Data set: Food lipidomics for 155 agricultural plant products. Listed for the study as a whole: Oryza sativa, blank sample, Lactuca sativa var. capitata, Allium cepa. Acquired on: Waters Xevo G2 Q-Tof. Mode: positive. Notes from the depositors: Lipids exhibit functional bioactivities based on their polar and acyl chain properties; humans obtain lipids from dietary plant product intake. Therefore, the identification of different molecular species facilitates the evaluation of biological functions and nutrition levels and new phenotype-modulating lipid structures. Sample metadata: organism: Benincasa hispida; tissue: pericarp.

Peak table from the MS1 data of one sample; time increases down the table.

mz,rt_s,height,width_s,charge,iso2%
822.669,343,4.4e2,6,-,-
727.699,343,3.6e2,8,-,-
858.682,344,1.3e3,13,-,-
554.446,344,8.8e2,10,-,-
190.957,344,8.6e2,15,-,-
895.564,344,8.1e2,10,-,-
884.655,344,4.1e2,9,1,-
995.769,345,1.3e3,8,1,21
687.627,345,7.3e2,7,-,-
870.708,345,4.0e2,7,-,-
188.959,347,9.6e2,27,-,-
895.513,347,9.0e2,13,-,-
442.458,347,8.0e2,7,-,-
535.437,347,5.6e2,10,-,-
788.596,347,5.1e2,9,-,-
841.638,347,4.6e2,11,-,-
843.584,347,4.5e2,7,-,-
279.158,347,3.7e2,8,-,-
876.726,347,3.7e2,9,-,-
786.609,348,1.2e3,16,-,-
757.557,348,1.2e3,8,-,-
149.023,348,7.8e2,29,-,-
952.600,348,4.1e2,10,-,-
869.556,350,7.3e2,6,1,-
945.555,350,6.6e2,6,1,-
882.715,350,6.3e2,9,-,-
845.701,350,4.5e2,8,-,-
614.568,350,3.8e2,6,-,-
149.931,351,1.2e3,73,-,-
407.273,351,1.1e3,8,-,-
526.516,351,8.7e2,7,-,-
778.522,351,8.5e2,10,-,-
838.665,351,5.7e2,8,-,-
875.609,351,5.4e2,11,-,-
811.626,351,5.3e2,18,-,-
407.294,351,3.7e2,8,-,-
509.488,352,7.4e2,6,-,-
1073.800,352,4.7e2,6,-,-
836.624,352,4.6e2,8,-,-
389.263,352,4.2e2,13,-,-
689.492,352,3.3e2,12,-,-
924.723,353,7.3e2,6,-,-
640.585,353,5.6e2,6,-,-
757.539,353,5.6e2,7,-,-
971.772,353,5.1e2,5,-,-
142.122,353,4.1e2,22,-,-
832.691,354,9.2e2,6,-,-
171.147,354,7.0e2,39,-,-
1024.791,354,6.7e2,10,-,-
778.532,354,5.2e2,12,-,-
301.219,354,4.1e2,6,-,-
1021.783,355,9.5e2,6,-,-
691.503,355,6.3e2,11,-,-
1044.796,355,4.8e2,8,-,-
551.418,356,8.0e2,13,-,-
812.632,356,7.2e2,11,-,-
1007.725,356,5.9e2,5,-,-
870.657,356,5.9e2,8,-,-
207.158,356,5.4e2,35,-,-
575.499,356,5.3e2,13,-,-
1016.779,356,4.6e2,6,-,-
908.521,356,3.4e2,11,-,-
898.748,357,1.2e3,8,1,-
1014.761,357,1.1e3,5,-,-
688.616,357,1.0e3,10,-,-
839.679,358,1.3e3,7,-,-
1022.803,358,6.5e2,9,-,-
908.722,358,5.9e2,9,-,-
784.574,358,5.1e2,7,-,-
689.511,358,4.6e2,6,-,-
858.611,358,4.4e2,9,-,-
887.675,358,4.1e2,6,-,-
711.476,358,4.1e2,8,-,-
170.129,360,1.2e3,29,-,-
800.626,360,1.1e3,11,-,-
690.524,360,9.0e2,6,-,-
688.494,360,8.6e2,24,-,-
129.101,360,6.6e2,18,-,-
338.340,360,6.3e2,9,-,-
908.742,360,4.8e2,8,-,-
759.581,361,9.8e2,8,-,-
1073.828,361,9.0e2,11,1,-
820.708,361,8.5e2,7,-,-
886.657,361,7.7e2,17,-,-
149.021,361,7.6e2,14,-,-
997.786,361,4.0e2,11,-,-
887.730,362,7.3e2,7,-,-
824.673,362,5.0e2,17,-,-
1054.782,362,5.0e2,11,-,-
656.572,362,4.8e2,8,-,-
427.383,362,4.3e2,27,-,-
756.561,363,8.5e2,10,-,-
887.690,363,8.3e2,8,-,-
747.623,363,7.7e2,10,-,-
786.612,363,7.2e2,10,-,-
979.787,363,5.7e2,7,-,-
783.572,363,4.7e2,16,-,-
795.651,364,1.1e3,5,-,-
747.606,364,1.0e3,13,-,-
748.620,364,9.0e2,12,-,-
900.742,364,7.5e2,9,-,-
885.561,364,6.2e2,9,-,-
611.476,364,3.8e2,20,-,-
894.581,365,1.3e3,12,1,-
188.955,365,8.5e2,29,-,-
851.612,365,5.6e2,8,-,-
757.554,365,5.1e2,11,-,-
338.345,365,4.1e2,24,-,-
575.508,365,3.8e2,16,-,-
710.487,366,7.9e2,13,-,-
952.789,366,6.5e2,10,-,-
782.586,366,6.2e2,7,-,-
691.516,366,5.7e2,23,-,-
823.647,366,5.4e2,12,-,-
930.629,366,3.6e2,13,-,-
1075.793,368,6.6e2,10,-,-
713.498,368,4.9e2,13,-,-
689.495,368,4.8e2,13,-,-
870.597,369,1.2e3,12,-,-
871.817,369,1.2e3,11,-,-
188.958,369,9.2e2,19,-,-
873.451,369,6.9e2,8,-,-
900.663,369,3.4e2,14,-,-
593.268,371,8.8e2,12,-,-
1030.782,371,6.7e2,11,-,-
710.468,371,6.3e2,8,-,-
715.520,371,6.0e2,14,-,-
671.459,371,5.2e2,8,-,-
907.521,371,4.6e2,23,-,-
183.153,371,3.8e2,11,-,-
712.671,373,1.2e3,8,-,-
207.155,373,4.7e2,13,-,-
910.742,373,4.3e2,11,-,-
156.142,373,3.5e2,11,-,-
183.146,373,3.4e2,11,-,-
846.710,375,1.3e3,8,1,-
165.126,375,7.6e2,12,-,-
1056.818,375,3.6e2,8,-,-
151.121,375,3.3e2,11,-,-
1053.756,376,1.1e3,5,1,-
855.673,376,8.0e2,14,-,-
137.107,376,3.3e2,14,-,-
451.490,377,8.7e2,4,-,-
392.286,377,8.1e2,10,-,-
855.687,377,6.7e2,12,-,-
936.791,377,6.3e2,4,-,-
861.713,377,4.3e2,7,-,-
695.458,377,4.2e2,5,-,-
778.543,377,3.9e2,7,-,-
780.574,378,7.9e2,5,-,-
689.487,378,6.1e2,4,-,-
756.559,378,6.0e2,5,-,-
156.137,378,4.4e2,20,-,-
846.726,378,1.1e3,4,-,-
847.698,378,3.8e2,7,-,-
392.277,378,3.4e2,5,-,-
982.788,378,3.4e2,3,-,-
408.457,379,1.1e3,4,-,-
864.644,379,7.8e2,3,-,-
555.441,379,8.9e2,5,-,-
149.027,379,8.6e2,4,-,-
1074.816,379,7.2e2,4,-,-
856.688,379,6.8e2,3,-,-
688.496,379,6.7e2,5,-,-
471.498,379,3.5e2,5,-,-
690.504,380,1.1e3,13,-,-
712.488,380,1.1e3,12,-,-
1035.760,380,7.0e2,3,-,-
714.645,380,5.5e2,7,-,-
570.426,380,4.2e2,5,-,-
864.680,380,4.1e2,5,-,-
863.658,380,3.6e2,3,-,-
690.513,380,9.7e2,22,-,-
555.448,380,9.5e2,8,-,-
786.608,380,8.2e2,8,-,-
595.564,380,7.5e2,6,-,-
1462.952,380,4.8e2,3,-,-
758.566,381,1.1e3,19,-,-
895.535,381,4.1e2,8,-,-
1036.744,382,8.5e2,3,-,-
782.561,382,7.8e2,17,-,-
338.337,382,6.1e2,3,-,-
864.656,382,4.3e2,2,-,-
713.486,382,4.1e2,8,-,-
844.586,382,3.5e2,8,-,-
537.529,382,1.3e3,8,-,-
998.782,382,1.2e3,6,1,-
831.663,382,6.7e2,8,-,-
1461.958,382,6.0e2,5,-,-
715.502,382,4.5e2,16,-,-
893.517,383,1.0e3,3,-,-
555.547,383,9.8e2,8,1,-
682.675,383,7.2e2,4,1,-
828.660,383,6.1e2,7,-,-
786.590,383,4.7e2,11,-,-
712.679,383,1.3e3,6,1,-
1075.815,383,9.3e2,11,-,-
716.526,383,4.2e2,3,-,-
1074.825,384,9.8e2,5,-,-
648.597,384,9.5e2,3,-,-
856.673,384,5.4e2,4,-,-
301.210,384,4.3e2,5,-,-
689.498,384,4.1e2,7,-,-
714.509,384,8.2e2,9,-,-
872.745,384,7.2e2,7,-,-
832.231,385,1.2e3,5,-,-
701.604,385,8.3e2,5,-,-
834.240,385,7.3e2,4,1,-
1461.978,385,5.4e2,9,-,-
579.564,385,5.2e2,7,-,-
392.293,385,5.0e2,10,-,-
892.544,385,3.7e2,6,-,-
1030.769,386,1.3e3,6,-,-
700.585,386,1.1e3,6,-,-
1056.803,386,1.0e3,6,1,-
700.613,386,7.1e2,5,-,-
681.563,386,3.8e2,5,-,-
873.737,386,3.6e2,3,-,-
789.471,387,1.0e3,4,-,-
830.641,387,9.1e2,3,-,-
683.573,387,8.9e2,6,-,-
128.106,387,7.4e2,5,-,-
833.246,387,6.0e2,4,-,-
125.110,387,5.0e2,7,-,-
840.651,387,4.0e2,3,-,-
691.507,387,3.7e2,4,-,-
696.689,387,3.6e2,5,-,-
756.556,388,7.5e2,4,-,-
875.545,388,4.9e2,3,-,-
199.175,388,4.8e2,7,-,-
755.332,388,4.2e2,5,-,-
908.728,388,4.0e2,5,-,-
1006.786,388,7.4e2,5,-,-
427.377,388,6.2e2,4,-,-
826.697,388,6.0e2,3,-,-
847.697,388,4.7e2,7,-,-
713.474,388,3.7e2,4,-,-
207.157,388,3.6e2,7,-,-
784.645,389,1.1e3,3,-,-
785.662,389,8.5e2,5,1,-
847.727,389,7.1e2,11,-,-
581.449,389,5.6e2,2,-,-
450.363,389,5.5e2,3,-,-
851.664,389,4.9e2,4,-,-
894.602,389,4.5e2,3,-,-
716.618,389,3.6e2,5,-,-
894.525,389,5.5e2,3,-,-
155.123,389,4.5e2,8,-,-
886.751,390,8.3e2,6,1,39
171.149,390,7.0e2,10,-,-
647.460,390,6.8e2,4,-,-
688.502,390,6.6e2,6,-,-
684.592,390,5.8e2,2,1,-
873.721,390,4.6e2,3,-,-
892.509,390,3.8e2,2,-,-
427.385,390,3.4e2,7,-,-
429.321,390,7.0e2,4,-,-
392.284,390,5.6e2,3,-,-
581.559,390,5.2e2,5,-,-
183.149,391,7.0e2,14,-,-
706.625,391,6.8e2,4,-,-
598.578,391,5.4e2,5,-,-
251.181,391,4.3e2,3,-,-
712.649,391,4.3e2,4,-,-
581.463,391,3.7e2,5,-,-
893.538,392,1.1e3,10,-,-
555.442,392,6.6e2,10,-,-
879.670,392,5.9e2,3,-,-
724.661,392,3.7e2,6,-,-
713.485,392,3.4e2,3,-,-
535.433,392,4.8e2,8,-,-
878.667,392,4.7e2,3,-,-
887.746,392,4.5e2,8,-,-
689.505,392,4.2e2,4,-,-
581.428,392,3.8e2,5,-,-
784.583,393,7.1e2,2,-,-
874.523,393,6.7e2,4,-,-
826.682,393,6.6e2,5,-,-
125.107,393,5.4e2,3,-,-
707.618,393,5.2e2,3,-,-
737.679,393,4.6e2,2,-,-
137.105,393,4.4e2,2,-,-
111.095,393,4.0e2,9,-,-
156.139,393,3.5e2,4,-,-
772.273,394,1.0e3,4,-,-
708.615,394,6.9e2,2,-,-
781.621,394,6.2e2,7,-,-
751.641,394,5.1e2,3,-,-
710.472,394,4.4e2,4,-,-
786.625,394,3.9e2,6,-,-
170.154,394,3.6e2,3,-,-
825.695,394,3.4e2,4,-,-
885.721,394,9.9e2,2,1,-
774.275,394,5.8e2,4,-,-
893.549,394,1.1e3,4,-,-
878.653,394,5.9e2,2,1,-
1446.950,394,4.7e2,4,-,-
301.218,394,4.6e2,5,-,-
129.102,394,4.4e2,2,-,-
699.581,395,6.2e2,3,-,-
844.600,395,4.3e2,9,-,-
736.672,395,7.6e2,2,-,-
691.503,395,5.2e2,4,-,-
199.178,395,4.8e2,2,-,-
825.676,395,4.2e2,8,-,-
786.597,396,4.0e2,2,1,-
716.524,396,3.5e2,4,-,-
780.555,396,7.4e2,9,-,-
128.108,396,8.8e2,27,-,-
114.092,396,5.5e2,7,-,-
737.672,396,4.5e2,2,-,-
1038.782,396,4.3e2,2,-,-
1468.939,396,4.2e2,3,-,-
867.687,396,4.0e2,3,-,-
782.641,397,6.9e2,4,-,-
907.526,397,5.5e2,4,-,-
427.370,397,5.1e2,5,-,-
1447.959,397,3.5e2,4,-,-
878.668,397,3.4e2,2,-,-
1056.762,397,3.3e2,4,-,-
1034.824,397,6.1e2,3,-,-
870.691,397,9.0e2,9,1,59
780.547,397,8.7e2,2,-,-
844.667,397,5.4e2,5,-,-
908.515,397,3.4e2,11,-,-
756.567,398,9.1e2,1,-,-
1000.794,398,5.7e2,3,-,-
772.258,398,5.4e2,1,-,-
1034.804,398,4.8e2,3,-,-
885.720,398,7.1e2,2,-,-
151.125,398,6.7e2,2,-,-
142.125,398,5.4e2,4,-,-
1446.926,398,5.1e2,1,-,-
158.155,398,4.7e2,2,-,-
450.356,398,4.3e2,4,-,-
696.689,398,6.8e2,4,-,-
786.589,398,6.1e2,2,-,-
844.616,398,4.9e2,3,-,-
153.136,398,4.0e2,3,-,-
1037.774,398,4.0e2,4,-,-
847.699,398,3.6e2,4,-,-
751.625,398,3.5e2,3,-,-
893.529,399,1.2e3,3,-,-
171.150,399,9.7e2,9,-,-
190.960,399,9.4e2,13,-,-
429.326,399,6.9e2,3,-,-
713.488,399,6.8e2,8,-,-
889.787,399,5.5e2,2,-,-
881.653,399,5.2e2,4,-,-
149.023,399,9.1e2,2,-,-
1032.823,399,7.4e2,2,-,-
930.777,399,6.4e2,3,-,-
1050.845,399,3.4e2,2,-,-
1077.867,399,7.5e2,3,-,-
843.710,399,4.7e2,2,-,-
794.607,399,3.9e2,4,-,-
895.533,399,3.5e2,5,-,-
114.094,399,3.4e2,4,-,-
149.926,400,6.7e2,1,-,-
857.674,400,6.2e2,2,-,-
155.121,400,5.7e2,2,-,-
691.500,400,3.8e2,2,-,-
1464.981,400,5.4e2,3,-,-
902.792,400,5.2e2,3,-,-
1078.844,400,4.9e2,4,-,-
759.556,400,4.8e2,3,-,-
910.749,400,4.1e2,5,-,-
535.436,400,3.9e2,5,-,-
874.756,400,3.7e2,4,-,-
1467.900,400,3.6e2,2,-,-
780.546,400,8.5e2,7,1,-
554.447,400,5.7e2,4,-,-
279.158,400,4.1e2,2,-,-
575.499,400,3.3e2,2,-,-
888.760,401,1.1e3,5,-,-
886.729,401,7.9e2,4,-,-
1059.821,401,4.8e2,4,1,-
1060.812,401,4.0e2,3,-,-
301.219,401,3.8e2,6,-,-
688.491,401,1.0e3,5,-,-
149.934,401,9.6e2,1,-,-
167.034,401,3.7e2,5,-,-
1059.849,401,3.5e2,5,-,-
392.292,402,7.1e2,1,-,-
183.151,402,6.5e2,11,-,-
778.542,402,4.5e2,6,-,-
567.429,402,4.0e2,4,-,-
128.109,402,8.5e2,13,-,-
1058.828,402,8.2e2,5,-,-
892.537,402,7.7e2,3,-,-
695.459,402,4.6e2,3,-,-
149.931,402,9.9e2,2,-,-
887.747,402,7.7e2,5,-,-
712.482,402,6.5e2,3,-,-
914.770,402,4.1e2,3,-,-
129.104,403,5.8e2,4,-,-
158.151,403,3.6e2,2,-,-
552.430,403,9.9e2,4,-,-
199.170,403,5.4e2,6,-,-
845.621,403,3.3e2,2,-,-
